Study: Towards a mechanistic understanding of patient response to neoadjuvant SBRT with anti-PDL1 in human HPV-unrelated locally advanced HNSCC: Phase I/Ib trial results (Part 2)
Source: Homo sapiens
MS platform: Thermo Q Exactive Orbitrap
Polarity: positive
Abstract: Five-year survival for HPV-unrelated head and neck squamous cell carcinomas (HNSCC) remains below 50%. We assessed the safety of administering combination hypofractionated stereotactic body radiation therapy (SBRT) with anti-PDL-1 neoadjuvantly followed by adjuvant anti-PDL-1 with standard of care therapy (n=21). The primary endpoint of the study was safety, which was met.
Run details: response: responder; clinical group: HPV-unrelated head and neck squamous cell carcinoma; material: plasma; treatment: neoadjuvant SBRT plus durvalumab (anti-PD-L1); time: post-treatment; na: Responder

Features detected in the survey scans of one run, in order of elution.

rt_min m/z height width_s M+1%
2.55 223.867 5.0e3 7 -
2.55 798.539 4.4e3 8 -
2.55 526.376 2.8e3 14 -
2.55 104.107 4.6e4 2 -
2.55 111.522 9.6e3 5 -
2.55 139.915 9.0e3 8 -
2.55 144.931 7.5e3 8 -
2.55 145.023 7.5e3 6 -
2.55 140.068 6.9e3 4 -
2.55 547.355 5.4e3 12 -
2.55 144.938 5.4e3 5 -
2.55 824.554 5.2e3 3 -
2.55 290.074 4.2e3 5 -
2.55 91.504 4.1e3 3 -
2.56 524.370 5.6e4 9 -
2.56 795.608 6.1e3 6 -
2.56 833.650 6.1e3 8 -
2.56 147.128 4.2e3 2 -
2.57 548.300 3.7e4 2 37
2.57 531.273 1.4e4 2 -
2.57 553.255 1.3e4 2 -
2.58 145.034 9.3e3 3 -
2.58 106.950 7.1e3 8 -
2.58 179.933 5.3e3 10 -
2.58 790.572 3.7e3 6 -
2.60 121.974 3.9e4 15 -
2.60 546.352 2.1e4 8 -
2.60 228.007 8.6e3 35 -
2.60 504.307 7.9e3 3 -
2.60 556.441 5.8e3 4 -
2.60 198.862 5.3e3 9 -
2.60 726.560 4.7e3 13 -
2.60 112.519 4.5e3 8 -
2.60 429.318 4.1e3 5 -
2.60 98.919 3.7e3 11 -
2.60 764.520 3.6e3 3 -
2.60 809.649 3.4e3 2 -
2.60 773.588 3.3e3 12 -
2.61 148.935 6.5e3 7 -
2.61 88.068 4.8e3 9 -
2.61 148.993 4.4e3 10 -
2.61 161.914 4.1e3 7 -
2.61 526.290 3.1e3 4 -
2.61 842.523 2.4e3 4 -
2.62 80.948 1.9e5 10 -
2.62 82.945 5.5e4 16 -
2.62 525.374 1.7e4 15 -
2.62 162.907 1.1e4 8 -
2.62 468.307 8.6e3 4 -
2.62 380.337 6.0e3 3 -
2.62 196.865 5.7e3 10 -
2.62 341.266 5.6e3 4 -
2.62 158.986 3.9e3 12 -
2.62 600.467 3.6e3 4 -
2.62 788.668 2.4e3 3 -
2.62 185.988 2.2e3 6 -
2.63 725.528 2.2e3 3 -
2.64 512.415 4.7e3 5 -
2.64 336.310 3.0e3 5 -
2.65 352.321 4.0e3 3 -
2.66 140.904 8.3e3 4 -
2.66 424.362 6.0e3 2 -
2.66 797.588 4.2e3 4 -
2.66 123.971 1.6e4 25 -
2.66 324.326 8.6e3 3 -
2.67 135.003 2.4e3 4 -
2.67 290.074 1.8e3 8 -
2.67 784.076 1.6e3 7 -
2.67 70.048 1.6e3 4 -
2.68 90.507 5.6e3 14 -
2.68 167.998 2.4e3 23 -
2.69 148.981 2.1e3 6 -
2.69 104.953 1.8e3 4 -
2.70 518.323 2.2e4 8 25
2.70 731.605 1.8e4 7 -
2.70 207.017 1.4e4 33 -
2.70 789.618 1.2e4 11 -
2.70 750.543 6.4e3 3 43
2.70 540.305 5.8e3 6 -
2.70 766.536 4.2e3 7 -
2.70 746.603 3.3e3 8 -
2.70 326.378 3.1e3 5 -
2.70 758.221 2.7e3 5 -
2.70 214.253 1.4e3 4 -
2.71 784.584 6.7e4 24 -
2.71 807.572 1.6e4 6 -
2.71 704.578 1.4e4 6 -
2.71 785.651 1.0e4 7 -
2.71 812.671 8.0e3 7 -
2.71 184.073 5.7e3 6 -
2.71 746.568 3.6e3 8 -
2.71 190.902 3.2e3 5 -
2.71 797.084 3.1e3 10 62
2.71 706.592 2.9e3 6 -
2.71 616.176 2.7e3 5 -
2.71 890.541 2.6e3 5 -
2.71 174.128 2.6e3 18 -
2.71 145.025 2.4e3 4 -
2.71 825.557 2.1e3 7 -
2.71 864.524 2.1e3 4 -
2.71 834.654 2.0e3 9 -
2.71 130.086 1.8e3 13 -
2.71 184.018 1.6e3 8 -
2.71 725.529 1.6e3 5 -
2.71 254.247 1.5e3 4 -
2.72 104.107 1.3e4 5 -
2.72 84.057 1.0e4 2 -
2.72 813.620 8.2e3 7 -
2.72 807.634 4.4e3 9 -
2.72 112.519 3.6e3 4 -
2.72 91.006 3.4e3 14 -
2.72 815.692 2.7e3 8 -
2.72 740.521 2.6e3 6 -
2.73 184.170 3.5e3 7 -
2.73 544.339 3.2e4 4 31
2.73 352.178 9.9e3 2 -
2.73 566.321 6.4e3 5 32
2.73 614.483 5.9e3 3 -
2.73 729.590 5.5e3 17 -
2.73 756.550 5.4e3 12 -
2.73 140.068 5.1e3 11 -
2.73 716.521 4.4e3 5 42
2.73 110.071 4.3e3 3 -
2.73 837.618 4.0e3 12 -
2.73 224.988 4.0e3 12 -
2.73 658.510 3.9e3 3 -
2.73 733.612 3.5e3 7 -
2.73 225.196 3.1e3 5 -
2.73 238.004 2.9e3 27 -
2.73 145.128 2.8e3 4 -
2.73 226.216 2.7e3 4 -
2.73 145.034 2.6e3 4 -
2.73 142.967 2.5e3 5 -
2.74 81.045 6.0e4 2 -
2.74 114.074 3.2e3 5 -
2.74 771.573 3.0e3 3 -
2.74 808.076 2.8e3 3 -
2.74 109.076 2.6e3 9 -
2.74 129.066 1.9e3 7 -
2.74 116.071 1.4e3 7 -
2.74 225.138 1.4e3 5 -
2.75 179.093 1.1e4 5 -
2.75 796.616 3.6e3 6 -
2.75 198.017 3.4e3 14 -
2.75 114.016 1.8e3 3 -
2.75 94.045 1.4e3 5 -
2.76 174.957 1.3e4 21 -
2.76 794.605 1.1e4 12 -
2.76 132.035 1.1e4 16 -
2.76 590.321 1.0e4 3 35
2.76 759.635 7.4e3 6 -
2.76 152.047 5.5e3 21 -
2.76 293.098 3.0e3 12 -
2.76 98.984 2.5e3 16 -
2.76 237.020 2.0e3 6 -
2.76 187.071 2.0e3 9 -
2.76 743.543 1.9e3 6 -
2.76 182.962 1.8e3 5 -
2.77 139.988 7.4e4 38 -
2.77 184.985 3.6e4 25 -
2.77 703.574 2.9e4 7 -
2.77 568.339 2.8e4 4 44
2.77 759.572 2.7e4 6 -
2.77 141.983 2.4e4 34 -
2.77 813.683 1.7e4 8 -
2.77 811.666 1.5e4 6 -
2.77 217.979 1.4e4 13 -
2.77 768.589 1.4e4 23 -
2.77 494.323 9.4e3 4 37
2.77 482.405 8.5e3 4 23
2.77 772.584 7.3e3 9 -
2.77 742.573 6.6e3 7 53
2.77 346.009 6.4e3 11 -
2.77 570.457 5.5e3 3 33
2.77 757.621 4.2e3 17 -
2.77 856.581 3.4e3 13 -
2.77 798.540 3.0e3 6 -
2.77 781.620 2.3e3 4 -
2.77 183.020 2.2e3 15 -
2.77 487.360 2.0e3 3 -
2.77 227.015 2.0e3 6 -
2.77 647.512 1.7e3 2 -
2.78 394.352 9.4e3 4 34
2.78 438.378 8.7e3 5 -
2.78 526.431 6.8e3 4 -
2.78 122.924 6.1e3 8 -
2.78 443.334 4.7e3 4 -
2.78 399.308 3.6e3 2 -
2.78 195.123 2.9e3 3 -
2.79 337.167 1.3e4 3 -
2.79 554.175 5.4e3 2 -
2.80 339.163 6.4e3 3 -
2.80 115.087 2.3e3 13 -
2.81 133.530 5.5e3 13 -
2.82 132.531 3.0e4 36 -
2.82 139.915 1.1e4 4 -
2.82 163.133 9.9e3 32 -
2.82 113.017 8.4e3 3 -
2.82 227.010 5.6e3 14 -
2.82 350.326 5.5e3 5 -
2.82 106.039 3.8e3 3 -
2.82 355.281 3.8e3 6 -
2.82 133.033 3.4e3 4 -
2.82 221.994 2.6e3 18 -
2.82 151.097 2.6e3 3 -
2.82 132.102 2.0e3 5 -
2.82 311.255 2.0e3 4 -
2.82 177.045 1.7e3 10 -
2.82 144.933 1.6e3 2 -
2.83 84.081 1.5e5 22 6
2.83 269.226 1.2e5 3 22
2.83 111.020 8.9e4 36 -
2.83 84.064 8.3e4 12 2
2.83 131.533 7.8e4 30 -
2.83 140.082 6.3e4 4 -
2.83 81.045 4.9e4 2 -
2.83 112.018 3.5e4 19 -
2.83 226.012 2.3e4 35 -
2.83 102.066 1.3e4 18 -
2.83 86.096 1.2e4 3 -
2.83 203.934 8.6e3 19 -
2.83 152.082 5.1e3 7 -
2.83 76.039 4.5e3 3 -
2.83 135.067 4.5e3 5 -
2.83 140.996 3.2e3 30 -
2.83 132.055 2.6e3 14 -
2.83 106.001 2.5e3 17 -
2.83 119.089 2.4e3 18 -
2.83 140.951 1.5e3 7 -
2.83 134.530 1.2e3 5 -
2.83 125.107 1.0e3 4 -
2.84 111.519 4.5e4 36 -
2.84 215.983 2.7e4 18 -
2.84 123.971 1.4e4 13 -
2.84 162.907 6.8e3 13 -
2.84 90.507 6.1e3 13 -
2.84 79.990 4.9e3 4 -
2.84 123.941 4.9e3 6 -
2.84 746.603 3.5e3 20 -
2.84 360.362 3.1e3 6 -
2.84 107.070 3.1e3 23 -
2.84 214.180 2.3e3 12 -
2.84 381.986 2.2e3 3 -
2.84 125.084 1.9e3 17 -
2.84 772.525 1.7e3 4 -
2.84 830.566 1.5e3 4 -
2.85 786.600 2.3e5 8 45
2.85 103.955 2.1e5 7 -
2.85 760.584 2.1e5 17 49
2.85 758.569 5.9e4 8 42
2.85 468.308 4.9e4 6 29
2.85 223.988 4.0e4 34 -
2.85 703.574 3.4e4 8 -
2.85 785.588 3.0e4 7 -
2.85 480.308 2.5e4 5 25
2.85 813.683 2.0e4 8 49
2.85 490.290 1.8e4 5 22
2.85 811.666 1.6e4 8 -
2.85 496.339 1.6e4 13 -
2.85 834.598 1.6e4 8 -
2.85 454.292 1.5e4 6 31
2.85 185.983 1.5e4 41 -
2.85 807.571 1.5e4 8 -
2.85 789.617 1.4e4 8 -
2.85 785.651 1.3e4 7 52
2.85 216.981 1.0e4 18 -
2.85 769.593 7.8e3 5 -
2.85 700.572 7.7e3 4 61
2.85 735.572 7.2e3 8 -
2.85 705.586 7.0e3 7 -
2.85 208.015 6.4e3 29 -
2.85 176.953 5.8e3 15 -
2.85 750.542 5.7e3 6 48
2.85 794.566 5.6e3 4 -
2.85 722.554 5.0e3 4 33
2.85 178.991 5.0e3 8 -
2.85 833.650 4.0e3 13 -
2.85 175.954 3.9e3 17 -
2.85 112.519 3.8e3 4 -
2.85 195.993 3.7e3 13 -
2.85 842.525 3.3e3 16 -
2.85 730.593 3.2e3 11 -
2.85 367.991 3.1e3 4 -
2.85 836.668 3.0e3 16 -
2.85 798.092 2.8e3 13 -
2.85 185.988 2.3e3 11 -
2.85 733.612 2.2e3 6 -
2.85 553.389 2.1e3 4 -
2.85 380.256 2.0e3 4 -
2.85 120.102 1.7e3 10 -
2.86 181.014 3.2e4 39 -
2.86 794.605 9.9e3 8 -
2.86 256.263 7.9e3 3 -
2.86 796.076 4.6e3 3 -
2.86 157.988 4.6e3 35 -
2.86 182.022 4.4e3 10 -
2.86 531.407 4.2e3 4 -
2.86 805.557 3.8e3 6 -
2.86 809.649 2.3e3 8 -
2.86 326.378 2.2e3 11 -
2.86 282.168 2.2e3 17 -
2.86 185.007 2.2e3 13 -
2.86 252.174 2.0e3 14 -
2.86 184.133 1.5e3 7 -
2.86 156.991 9.1e3 27 -
2.86 742.573 8.8e3 5 -
2.86 757.554 2.1e3 6 -
2.86 516.306 1.7e3 5 -
2.86 93.057 1.7e3 11 -
2.87 810.599 7.2e4 8 51
2.87 788.611 4.6e4 8 -
2.87 806.567 3.1e4 8 -
2.87 812.614 3.0e4 8 43
2.87 731.605 2.1e4 15 42
2.87 734.569 1.5e4 17 -
2.87 704.578 1.3e4 8 -
2.87 835.603 1.1e4 5 -
2.87 833.585 1.0e4 6 -
2.87 502.290 9.6e3 6 -
2.87 759.635 9.3e3 6 -
2.87 812.670 8.8e3 7 -
2.87 725.556 8.4e3 8 -
2.87 824.555 6.4e3 5 -
2.87 209.013 5.8e3 26 -
2.87 757.622 5.4e3 8 -
2.87 476.274 5.1e3 7 -
2.87 868.542 5.0e3 12 -
2.87 785.084 4.9e3 9 -
2.87 828.550 4.6e3 8 -
2.87 218.978 4.4e3 19 -
2.87 535.397 4.3e3 4 -
2.87 744.588 4.3e3 17 68
2.87 790.621 4.2e3 14 -
2.87 856.582 3.7e3 16 -
2.87 771.574 3.4e3 5 77
2.87 770.567 2.9e3 6 -
2.87 727.569 2.9e3 4 -
2.87 781.620 2.8e3 12 -
2.87 764.556 2.8e3 8 -
2.87 864.524 2.6e3 5 -
2.87 816.587 2.6e3 16 -
2.87 821.587 2.3e3 4 -
2.87 736.575 2.3e3 5 -
2.87 131.956 2.0e3 5 -
2.87 643.587 2.0e3 6 -
2.87 192.138 1.9e3 14 -
2.87 230.005 1.7e3 5 -
2.87 524.273 1.6e3 4 -
2.87 242.284 1.4e3 4 -
2.88 804.553 4.2e3 9 -
2.88 140.991 4.1e3 5 -
2.88 815.692 3.6e3 7 -
2.88 673.527 2.7e3 15 -
2.88 820.618 2.1e3 3 -
2.88 237.020 1.6e3 6 -
2.90 544.339 1.5e5 6 30
2.90 566.321 4.9e4 6 -
2.90 282.279 1.3e4 2 -
2.90 624.280 5.6e3 4 -
2.90 809.083 3.6e3 14 -
2.90 188.979 3.2e3 14 -
2.90 182.018 2.9e3 30 -
2.90 368.425 2.4e3 10 -
2.90 106.950 2.2e3 7 -
2.90 582.295 2.2e3 5 -
2.90 747.572 1.7e3 6 -
2.90 182.962 1.7e3 8 -
2.90 893.559 1.6e3 3 -
2.90 717.525 1.5e3 6 -
2.91 104.107 1.8e4 6 -
2.91 729.589 5.3e3 8 -
2.91 199.015 4.1e3 5 -
2.91 184.018 2.3e3 6 -
2.91 225.986 1.4e3 4 -
2.92 520.339 1.0e5 8 30
2.92 542.321 2.9e4 6 32
2.92 567.325 1.3e4 7 18
2.92 120.025 4.4e3 3 -
2.92 521.419 2.9e3 6 -
2.92 600.280 2.8e3 10 -
2.92 890.540 2.4e3 11 -
2.92 86.060 1.8e3 7 -
2.93 261.130 1.3e3 5 -
2.94 210.128 6.5e3 35 -
2.94 112.519 3.0e3 8 -
2.94 130.522 1.5e3 6 -
2.95 783.068 3.3e3 3 -
2.95 187.071 2.3e3 13 -
2.95 195.122 2.2e3 7 -
2.95 145.023 1.6e3 8 -
2.96 103.955 1.7e5 3 -
2.96 84.057 9.1e3 4 -
2.96 79.990 5.1e3 7 -
2.96 143.981 4.0e3 22 -
2.96 354.336 3.9e3 3 -
2.96 209.154 2.6e3 3 -
2.96 98.919 2.4e3 11 -
2.97 183.010 1.5e4 42 -
2.97 226.180 7.5e3 7 -
2.97 376.318 2.2e3 3 -
